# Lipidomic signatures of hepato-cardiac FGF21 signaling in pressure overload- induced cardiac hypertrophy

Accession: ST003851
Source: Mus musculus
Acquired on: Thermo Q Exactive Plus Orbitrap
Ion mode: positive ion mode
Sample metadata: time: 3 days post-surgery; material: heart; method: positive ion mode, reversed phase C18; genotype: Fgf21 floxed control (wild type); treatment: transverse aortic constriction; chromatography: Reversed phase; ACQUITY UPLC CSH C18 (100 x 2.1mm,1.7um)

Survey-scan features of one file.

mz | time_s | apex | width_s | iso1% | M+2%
270.2783 | 106 | 7.2e4 | 4 | - | -
696.4438 | 106 | 7.1e4 | 4 | - | -
582.4228 | 107 | 1.0e6 | 4 | 28 | -
1047.7329 | 107 | 4.8e5 | 4 | 60 | -
608.3914 | 107 | 3.3e5 | 8 | 37 | -
427.3021 | 107 | 3.1e5 | 5 | 23 | -
627.2925 | 107 | 2.9e5 | 6 | 26 | -
1069.7150 | 107 | 2.8e5 | 4 | 56 | -
450.3777 | 107 | 2.6e5 | 5 | 27 | -
608.3222 | 107 | 2.1e5 | 7 | 31 | -
387.3093 | 107 | 1.9e5 | 5 | - | -
464.3937 | 107 | 1.3e5 | 4 | 26 | -
570.3990 | 107 | 1.3e5 | 5 | 32 | -
626.2948 | 107 | 1.3e5 | 7 | - | -
422.3468 | 107 | 1.2e5 | 5 | - | -
617.2638 | 107 | 1.2e5 | 6 | - | -
184.0727 | 107 | 1.2e5 | 4 | - | -
649.2744 | 107 | 1.1e5 | 7 | 38 | -
568.4072 | 107 | 1.1e5 | 4 | - | -
1198.5867 | 107 | 7.7e4 | 4 | - | -
388.3926 | 108 | 1.1e6 | 5 | 29 | -
562.3255 | 108 | 6.1e5 | 4 | 26 | -
552.8288 | 108 | 2.0e5 | 4 | 45 | -
543.3430 | 108 | 1.9e5 | 5 | 45 | -
584.4716 | 108 | 1.7e5 | 5 | - | -
614.3394 | 108 | 1.4e5 | 7 | - | -
592.3440 | 108 | 1.2e5 | 7 | - | -
622.4070 | 108 | 8.5e4 | 9 | - | -
426.3934 | 108 | 7.7e4 | 7 | - | -
730.5663 | 108 | 7.6e4 | 4 | - | -
552.3295 | 108 | 7.2e4 | 4 | - | -
261.2279 | 108 | 6.5e4 | 15 | - | -
326.3044 | 108 | 3.4e5 | 6 | 20 | -
506.3599 | 108 | 1.5e5 | 5 | - | -
355.2881 | 108 | 1.0e5 | 97 | - | -
631.3295 | 108 | 6.9e4 | 7 | - | -
354.3357 | 109 | 1.8e5 | 7 | 27 | -
287.2361 | 109 | 1.5e5 | 9 | 28 | -
369.3830 | 109 | 1.2e5 | 5 | - | -
399.3937 | 109 | 8.3e4 | 5 | - | -
412.3888 | 109 | 6.7e4 | 5 | - | -
550.3858 | 110 | 6.6e5 | 6 | 27 | -
540.4457 | 110 | 1.7e5 | 5 | 33 | -
384.2813 | 110 | 1.6e5 | 4 | - | -
362.2680 | 110 | 1.2e5 | 5 | - | -
723.5298 | 110 | 1.2e5 | 4 | 42 | -
686.5404 | 110 | 9.7e4 | 4 | - | -
336.3250 | 110 | 7.7e4 | 7 | - | -
441.4406 | 110 | 6.8e4 | 4 | - | -
767.5563 | 111 | 2.8e5 | 5 | 51 | -
554.1756 | 112 | 3.0e5 | 5 | 35 | 24
371.1006 | 112 | 1.7e5 | 5 | - | -
582.2068 | 112 | 1.3e5 | 4 | - | -
566.3452 | 112 | 1.0e5 | 10 | 41 | -
504.3061 | 113 | 3.1e5 | 5 | 24 | -
642.5151 | 113 | 1.1e5 | 4 | - | -
526.2875 | 113 | 9.7e4 | 4 | - | -
464.3131 | 113 | 6.3e4 | 3 | - | -
440.4095 | 114 | 5.0e5 | 5 | 27 | -
400.3782 | 114 | 4.7e5 | 5 | 25 | -
496.4206 | 114 | 1.6e5 | 5 | 28 | -
396.3833 | 115 | 1.2e5 | 4 | - | -
370.3676 | 115 | 2.1e5 | 5 | 22 | -
598.4891 | 116 | 1.4e5 | 5 | - | -
438.3939 | 116 | 7.2e4 | 5 | - | -
452.3945 | 117 | 1.4e5 | 7 | 24 | -
282.2788 | 119 | 4.5e5 | 4 | 18 | -
767.5572 | 119 | 4.1e5 | 4 | 40 | -
298.3464 | 119 | 1.3e5 | 7 | - | -
384.2818 | 119 | 8.5e4 | 4 | - | -
554.4628 | 119 | 1.2e5 | 5 | - | -
674.4390 | 119 | 9.4e4 | 6 | 37 | -
691.5297 | 121 | 9.4e5 | 4 | 38 | -
415.2365 | 121 | 6.7e5 | 6 | 21 | -
727.6006 | 121 | 5.7e5 | 4 | 41 | -
353.2659 | 121 | 5.3e5 | 6 | 19 | -
713.5849 | 121 | 4.8e5 | 4 | 41 | -
745.5139 | 121 | 3.3e5 | 4 | 33 | -
313.2732 | 121 | 3.2e5 | 5 | 20 | -
399.2588 | 121 | 2.9e5 | 6 | 22 | -
195.1226 | 121 | 1.6e5 | 24 | - | -
480.4047 | 121 | 1.4e5 | 6 | 30 | -
726.6040 | 121 | 1.3e5 | 4 | - | -
425.2219 | 121 | 1.1e5 | 5 | - | -
483.2242 | 121 | 1.1e5 | 6 | - | -
437.1933 | 121 | 1.0e5 | 5 | - | -
408.3682 | 121 | 1.0e5 | 6 | - | -
714.6053 | 121 | 9.6e4 | 4 | - | -
306.1906 | 121 | 7.9e4 | 30 | - | -
331.2841 | 121 | 2.7e5 | 5 | - | -
533.2800 | 121 | 1.9e5 | 5 | 32 | -
348.3105 | 121 | 7.1e4 | 4 | - | -
473.2645 | 123 | 1.3e5 | 18 | 33 | -
444.3793 | 123 | 1.0e5 | 3 | - | -
431.3843 | 124 | 1.6e5 | 5 | 23 | -
510.4366 | 124 | 1.1e5 | 4 | - | -
445.3998 | 124 | 7.1e4 | 5 | - | -
430.3638 | 124 | 6.3e4 | 4 | - | -
584.3947 | 125 | 2.1e5 | 4 | 38 | -
546.3708 | 126 | 3.2e5 | 4 | 31 | -
560.3865 | 126 | 2.4e5 | 4 | 34 | -
459.2651 | 126 | 1.4e5 | 5 | - | -
460.2688 | 126 | 1.3e5 | 86 | - | -
488.4095 | 127 | 9.3e4 | 6 | 39 | -
604.1292 | 127 | 9.3e4 | 6 | 39 | -
504.3240 | 127 | 7.0e4 | 3 | - | -
234.0969 | 127 | 6.2e4 | 277 | - | -
850.5418 | 128 | 1.0e5 | 6 | 95 | -
804.8350 | 128 | 7.0e4 | 6 | 139 | -
195.1226 | 128 | 1.6e5 | 12 | - | -
466.4089 | 128 | 1.0e5 | 6 | - | -
603.8778 | 128 | 7.2e4 | 6 | 99 | -
538.3861 | 129 | 1.4e6 | 6 | 27 | 4
740.3862 | 129 | 2.0e5 | 5 | 42 | -
698.3393 | 129 | 1.9e5 | 5 | 42 | -
510.3911 | 129 | 1.5e5 | 8 | 35 | -
754.4021 | 129 | 1.4e5 | 5 | 47 | -
670.3082 | 129 | 1.4e5 | 5 | 49 | -
712.3548 | 129 | 1.1e5 | 5 | - | -
653.2815 | 129 | 1.0e5 | 5 | - | -
340.3200 | 129 | 6.2e4 | 4 | - | -
466.3283 | 131 | 5.9e5 | 6 | 23 | -
654.3310 | 131 | 1.1e5 | 4 | - | -
724.4092 | 131 | 9.1e4 | 4 | 50 | -
682.3623 | 131 | 8.6e4 | 4 | - | -
738.4247 | 131 | 7.1e4 | 4 | - | -
442.3883 | 132 | 1.0e5 | 14 | 24 | -
540.3467 | 132 | 7.2e4 | 9 | - | -
384.3831 | 133 | 8.2e4 | 4 | - | -
422.3837 | 134 | 6.3e4 | 10 | - | -
433.2849 | 135 | 2.4e5 | 4 | 27 | -
445.3998 | 135 | 8.7e4 | 5 | - | -
228.1956 | 136 | 2.2e5 | 6 | 16 | -
431.3844 | 136 | 1.7e5 | 4 | 22 | -
244.1905 | 136 | 9.4e4 | 7 | - | -
430.3890 | 139 | 2.1e5 | 6 | 25 | -
623.5726 | 141 | 1.6e5 | 5 | 41 | -
195.1227 | 142 | 1.5e5 | 4 | - | -
561.4184 | 142 | 6.8e4 | 4 | - | -
484.4361 | 143 | 1.3e5 | 4 | 28 | -
695.5572 | 144 | 9.2e4 | 4 | 47 | -
348.2817 | 144 | 6.4e4 | 4 | - | -
452.3862 | 146 | 7.4e4 | 4 | - | -
885.3683 | 149 | 9.5e4 | 5 | 57 | -
902.3950 | 149 | 8.7e4 | 5 | 52 | -
503.8582 | 149 | 8.3e4 | 5 | 64 | -
930.4272 | 149 | 7.4e4 | 5 | 73 | -
328.3210 | 149 | 5.0e5 | 4 | 22 | -
525.8717 | 149 | 1.6e5 | 5 | 82 | -
544.3922 | 149 | 1.4e5 | 4 | 34 | -
558.4078 | 149 | 9.4e4 | 4 | - | -
340.3934 | 152 | 1.0e5 | 6 | - | -
239.2246 | 152 | 9.5e4 | 50 | - | -
695.5571 | 154 | 7.0e4 | 5 | 45 | -
455.3343 | 155 | 4.7e5 | 5 | 21 | -
478.4103 | 155 | 2.9e5 | 5 | 27 | -
415.3417 | 155 | 2.3e5 | 5 | 24 | -
450.3789 | 155 | 1.8e5 | 5 | 24 | -
492.4259 | 155 | 1.8e5 | 5 | 26 | -
310.3101 | 155 | 8.1e4 | 5 | - | -
284.2945 | 156 | 2.6e5 | 5 | 20 | -
574.3847 | 156 | 7.3e4 | 6 | - | -
513.8429 | 156 | 6.8e4 | 3 | - | -
512.3950 | 157 | 8.8e4 | 5 | - | -
454.4255 | 158 | 1.7e5 | 5 | 26 | -
211.1934 | 158 | 1.6e5 | 51 | - | -
466.3681 | 159 | 7.9e5 | 5 | 32 | -
456.4048 | 159 | 3.4e5 | 9 | 27 | -
525.8716 | 159 | 9.8e4 | 5 | 68 | -
578.4181 | 159 | 7.0e4 | 7 | - | -
225.2089 | 161 | 2.1e5 | 50 | - | -
482.4203 | 162 | 2.3e5 | 8 | 27 | -
628.1953 | 163 | 3.8e5 | 5 | 48 | 28
458.4720 | 163 | 3.6e5 | 6 | 33 | -
656.2263 | 163 | 8.7e4 | 5 | 58 | -
598.4107 | 164 | 2.3e5 | 4 | 36 | -
227.2060 | 164 | 7.1e4 | 50 | - | -
468.4413 | 166 | 2.2e5 | 5 | 29 | -
602.4341 | 167 | 7.3e4 | 4 | - | -
659.4820 | 169 | 6.3e4 | 5 | 54 | -
637.4689 | 171 | 6.7e4 | 4 | 67 | -
195.1228 | 173 | 1.6e5 | 31 | - | -
458.4203 | 173 | 1.5e5 | 6 | 31 | -
450.4304 | 174 | 9.2e5 | 5 | 31 | -
468.4411 | 174 | 1.5e5 | 6 | - | -
615.4556 | 174 | 7.1e4 | 5 | 49 | -
557.4436 | 176 | 8.9e5 | 5 | - | -
443.2679 | 176 | 7.9e5 | 7 | 21 | -
746.5958 | 176 | 7.9e5 | 5 | - | -
801.5766 | 176 | 7.0e5 | 5 | 43 | 10
341.3046 | 176 | 6.9e5 | 5 | 25 | -
175.9545 | 176 | 5.4e5 | 5 | - | -
185.9834 | 176 | 5.1e5 | 13 | - | -
742.6368 | 176 | 4.3e5 | 5 | 43 | -
194.1175 | 176 | 4.3e5 | 282 | - | -
770.5356 | 176 | 3.0e5 | 5 | 43 | -
174.9567 | 176 | 3.0e5 | 5 | - | -
437.1934 | 176 | 2.7e5 | 5 | 23 | -
818.5667 | 176 | 2.6e5 | 5 | - | -
184.9855 | 176 | 2.4e5 | 8 | - | -
763.5657 | 176 | 2.4e5 | 5 | 52 | -
427.2904 | 176 | 2.1e5 | 6 | 26 | -
365.3233 | 176 | 2.0e5 | 5 | - | -
768.6512 | 176 | 1.8e5 | 5 | - | -
202.9734 | 176 | 1.7e5 | 5 | - | -
460.2580 | 176 | 1.6e5 | 5 | - | -
201.9756 | 176 | 1.5e5 | 5 | - | -
791.5474 | 176 | 1.2e5 | 5 | - | -
453.2535 | 176 | 1.2e5 | 7 | - | -
186.9809 | 176 | 1.1e5 | 8 | - | -
290.1594 | 176 | 1.1e5 | 7 | - | -
838.5598 | 176 | 1.0e5 | 6 | - | -
741.5826 | 176 | 9.9e4 | 5 | - | -
382.3310 | 176 | 9.5e4 | 6 | - | -
176.9521 | 176 | 9.3e4 | 5 | - | -
785.5991 | 176 | 8.9e4 | 5 | 75 | -
463.3373 | 176 | 8.3e4 | 5 | - | -
315.2526 | 176 | 8.3e4 | 25 | - | -
605.1906 | 176 | 8.1e4 | 5 | - | -
358.3676 | 176 | 7.5e4 | 149 | - | -
334.1853 | 176 | 7.5e4 | 8 | - | -
336.2010 | 176 | 6.9e4 | 8 | - | -
334.9112 | 176 | 6.2e4 | 7 | - | -
162.9674 | 176 | 6.1e4 | 29 | - | -
359.3153 | 178 | 8.7e5 | 5 | 21 | -
769.6478 | 178 | 8.2e5 | 5 | 42 | 10
376.3419 | 178 | 3.4e5 | 5 | 20 | -
195.1227 | 178 | 1.8e5 | 7 | - | -
229.2272 | 178 | 1.6e5 | 7 | - | -
330.3366 | 178 | 7.2e4 | 185 | - | -
267.1587 | 178 | 6.8e4 | 152 | - | -
348.2012 | 178 | 6.3e4 | 55 | - | -
783.6636 | 179 | 7.0e5 | 7 | 43 | 11
782.6669 | 179 | 1.6e5 | 6 | - | -
511.2559 | 179 | 1.1e5 | 8 | - | -
420.2589 | 180 | 7.7e4 | 231 | - | -
459.2490 | 180 | 6.1e4 | 16 | - | -
571.4297 | 180 | 8.1e4 | 4 | - | -
450.3575 | 182 | 1.4e6 | 4 | 30 | -
492.4045 | 182 | 1.2e6 | 4 | 35 | -
413.2659 | 182 | 7.3e5 | 4 | 26 | -
464.3733 | 182 | 3.3e5 | 4 | 28 | -
435.3216 | 182 | 8.8e4 | 4 | - | -
549.4162 | 182 | 7.8e4 | 3 | - | -
167.0339 | 182 | 6.5e4 | 4 | - | -
394.3677 | 186 | 3.3e5 | 4 | 25 | -
539.4423 | 186 | 1.2e5 | 4 | - | -
527.4034 | 186 | 6.9e4 | 3 | 69 | -
430.3888 | 187 | 1.8e5 | 6 | 26 | -
393.2971 | 187 | 6.6e4 | 4 | - | -
371.3151 | 188 | 4.5e5 | 4 | 20 | -
416.3730 | 188 | 2.0e5 | 6 | 25 | -
505.3895 | 188 | 7.0e4 | 3 | - | -
187.0612 | 189 | 6.2e4 | 274 | - | -
483.4147 | 189 | 9.1e4 | 3 | - | -
494.3598 | 190 | 1.2e5 | 6 | 29 | -
489.8701 | 190 | 1.2e5 | 3 | 60 | -
645.4468 | 190 | 7.1e4 | 4 | 87 | -
483.3760 | 190 | 6.9e4 | 3 | - | -
748.5417 | 190 | 6.5e4 | 139 | - | -
195.1225 | 191 | 1.5e5 | 10 | - | -
476.3214 | 191 | 6.3e4 | 218 | - | -
667.4601 | 191 | 1.6e5 | 4 | 83 | -
800.6451 | 192 | 1.3e5 | 3 | - | -
300.1441 | 192 | 6.6e4 | 272 | - | -
888.6971 | 192 | 6.4e4 | 3 | - | -
479.3722 | 193 | 6.8e4 | 4 | - | -
665.3481 | 194 | 1.1e6 | 4 | 30 | -
694.3994 | 194 | 1.1e6 | 4 | 39 | -
643.2920 | 194 | 7.0e5 | 4 | 34 | -
736.4094 | 194 | 4.0e5 | 4 | 42 | -
736.4453 | 194 | 3.6e5 | 4 | 44 | -
652.3523 | 194 | 2.1e5 | 4 | - | -
754.4201 | 194 | 1.0e5 | 4 | - | -
693.5777 | 195 | 1.4e5 | 3 | - | -
822.5646 | 196 | 1.9e5 | 4 | 53 | -
440.3579 | 196 | 1.2e5 | 182 | - | -
486.5032 | 197 | 4.7e5 | 5 | 38 | -
458.4202 | 197 | 9.0e5 | 4 | 31 | -
820.5490 | 197 | 1.3e5 | 5 | 52 | -
453.8788 | 197 | 6.9e4 | 5 | - | -
844.6721 | 198 | 7.9e4 | 4 | - | -
756.6194 | 199 | 2.1e5 | 4 | 46 | -
560.4229 | 199 | 1.9e5 | 4 | - | -
239.2245 | 199 | 1.2e5 | 119 | - | -
490.4252 | 199 | 8.9e4 | 5 | - | -
473.3173 | 199 | 7.3e4 | 3 | - | -
195.1226 | 200 | 1.5e5 | 14 | - | -
651.6032 | 200 | 1.0e5 | 4 | - | -
411.3440 | 200 | 1.0e5 | 4 | - | -
526.4103 | 200 | 1.0e5 | 3 | - | -
667.4604 | 200 | 9.0e4 | 4 | 79 | -
662.4098 | 201 | 1.6e5 | 3 | 51 | -
676.4257 | 201 | 8.1e4 | 3 | - | -
312.3254 | 201 | 8.1e4 | 4 | - | -
575.3048 | 201 | 7.6e4 | 3 | - | -
759.5646 | 201 | 9.7e5 | 5 | 45 | 30
881.5887 | 201 | 7.4e4 | 4 | - | -
550.4829 | 202 | 6.8e4 | 5 | - | -
463.3775 | 202 | 6.2e4 | 3 | - | -
512.4675 | 204 | 7.9e4 | 4 | - | -
712.5938 | 206 | 3.3e5 | 4 | 41 | -
576.4186 | 206 | 1.3e5 | 4 | - | -
800.6462 | 206 | 1.1e5 | 4 | 47 | -
546.4082 | 207 | 2.6e5 | 3 | 33 | -
584.4527 | 207 | 1.6e5 | 4 | 34 | -
560.4235 | 207 | 1.4e5 | 3 | - | -
459.3025 | 207 | 8.1e4 | 3 | - | -
211.1934 | 207 | 2.3e5 | 120 | - | -
368.4247 | 208 | 1.0e6 | 6 | 26 | 3
458.4204 | 208 | 3.9e5 | 5 | 28 | -
225.2089 | 209 | 2.7e5 | 121 | - | -
838.5595 | 209 | 2.0e5 | 9 | 46 | -
820.5488 | 209 | 1.4e5 | 7 | 47 | -
749.5458 | 210 | 8.0e4 | 6 | - | -
385.2733 | 212 | 6.6e5 | 4 | 25 | -
884.5436 | 212 | 5.1e5 | 4 | 59 | 14
889.4990 | 212 | 1.6e5 | 5 | 66 | -
867.5168 | 212 | 9.6e4 | 4 | - | -
580.4337 | 213 | 4.9e5 | 6 | 28 | -
702.2137 | 213 | 4.8e5 | 4 | 57 | 39
606.4491 | 213 | 1.4e5 | 6 | 33 | -
729.2240 | 213 | 9.8e4 | 4 | - | -
774.5646 | 213 | 8.1e4 | 6 | - | -
759.5644 | 213 | 7.8e4 | 4 | - | -
410.3625 | 214 | 1.1e6 | 5 | 28 | -
511.4832 | 214 | 7.9e5 | 5 | 36 | -
455.4204 | 214 | 4.0e5 | 5 | - | -
469.4361 | 214 | 3.6e5 | 5 | - | -
312.3255 | 214 | 1.4e5 | 5 | - | -
154.1225 | 214 | 1.4e5 | 5 | - | -
756.6193 | 214 | 1.4e5 | 5 | 51 | -
668.5673 | 215 | 4.7e5 | 4 | 37 | -
484.4360 | 216 | 1.6e5 | 10 | 29 | -
705.5777 | 216 | 1.1e5 | 4 | - | -
790.5592 | 217 | 8.8e4 | 11 | - | -
464.3735 | 217 | 7.0e4 | 21 | - | -
510.4519 | 217 | 6.2e4 | 9 | - | -
420.3188 | 219 | 6.3e4 | 26 | - | -
478.4256 | 219 | 6.7e4 | 4 | - | -
456.4563 | 221 | 6.2e4 | 4 | - | -
338.3412 | 222 | 1.3e6 | 5 | 23 | -
860.5439 | 222 | 6.5e4 | 5 | 53 | -
712.5938 | 223 | 1.8e5 | 4 | 39 | -
410.3179 | 224 | 1.0e5 | 4 | - | -
624.5416 | 225 | 7.0e5 | 4 | 34 | 7
886.5600 | 227 | 7.7e4 | 5 | 60 | -
360.2378 | 228 | 1.1e5 | 226 | - | -
217.1046 | 228 | 6.7e4 | 65 | - | -
473.2646 | 228 | 1.9e5 | 95 | 29 | -
176.1392 | 228 | 6.2e4 | 118 | - | -
841.4998 | 229 | 1.3e5 | 5 | 51 | -
836.5445 | 230 | 2.9e5 | 5 | 49 | -
337.2732 | 230 | 2.8e5 | 5 | 22 | -
385.2736 | 230 | 2.3e5 | 5 | 25 | -
784.5282 | 230 | 8.4e4 | 8 | 52 | -
819.5179 | 230 | 7.1e4 | 5 | - | -
409.3289 | 231 | 7.5e4 | 3 | - | -
521.4318 | 232 | 1.9e5 | 4 | 27 | -
511.4839 | 232 | 1.3e5 | 4 | - | -
424.3785 | 232 | 9.9e4 | 4 | - | -
808.5494 | 232 | 8.6e4 | 5 | - | -
525.4996 | 232 | 6.2e4 | 3 | - | -
665.5105 | 233 | 1.3e5 | 6 | 42 | -
593.4894 | 233 | 7.1e4 | 4 | - | -
826.5391 | 234 | 1.8e5 | 7 | 50 | -
668.5678 | 234 | 1.9e5 | 5 | 39 | -
580.5153 | 237 | 7.8e5 | 4 | 32 | -
582.8874 | 237 | 6.9e4 | 5 | 70 | -
227.2060 | 237 | 1.0e5 | 119 | - | -
488.8816 | 238 | 8.8e4 | 4 | 53 | -
822.5650 | 240 | 1.1e5 | 20 | 52 | -
810.5435 | 240 | 1.5e5 | 6 | 56 | -
195.1228 | 240 | 1.3e5 | 8 | - | -
962.7406 | 242 | 9.3e5 | 5 | 63 | 20
321.5847 | 242 | 4.3e5 | 5 | 65 | -
594.4496 | 243 | 9.0e4 | 7 | - | -
838.5598 | 243 | 8.1e4 | 10 | 48 | -
195.1227 | 243 | 1.4e5 | 3 | - | -
856.5130 | 245 | 7.0e4 | 8 | 57 | -
612.1638 | 246 | 1.1e5 | 7 | 47 | 29
336.2596 | 247 | 8.7e5 | 5 | 63 | -
801.5528 | 248 | 1.4e5 | 5 | 50 | -
624.5414 | 248 | 1.8e5 | 5 | 34 | -
828.5647 | 248 | 7.8e4 | 4 | - | -
195.1228 | 249 | 1.3e5 | 13 | - | -
470.4723 | 249 | 8.7e4 | 5 | - | -
337.2732 | 250 | 2.0e5 | 6 | 23 | -
882.5286 | 251 | 1.0e5 | 11 | 56 | -
425.4905 | 251 | 9.7e4 | 124 | - | -
788.5444 | 251 | 8.0e4 | 6 | 41 | -
766.4815 | 251 | 1.0e5 | 5 | 53 | -
536.4891 | 252 | 6.8e5 | 4 | 30 | -
802.5386 | 255 | 8.4e5 | 8 | 50 | 12
852.5542 | 256 | 7.5e5 | 7 | 52 | 16
496.4725 | 257 | 2.6e5 | 4 | 27 | -
796.5488 | 258 | 7.4e4 | 7 | 55 | -
806.5700 | 259 | 9.7e4 | 62 | 52 | -
213.1904 | 259 | 8.0e4 | 119 | - | -
779.5416 | 259 | 6.9e4 | 9 | - | -
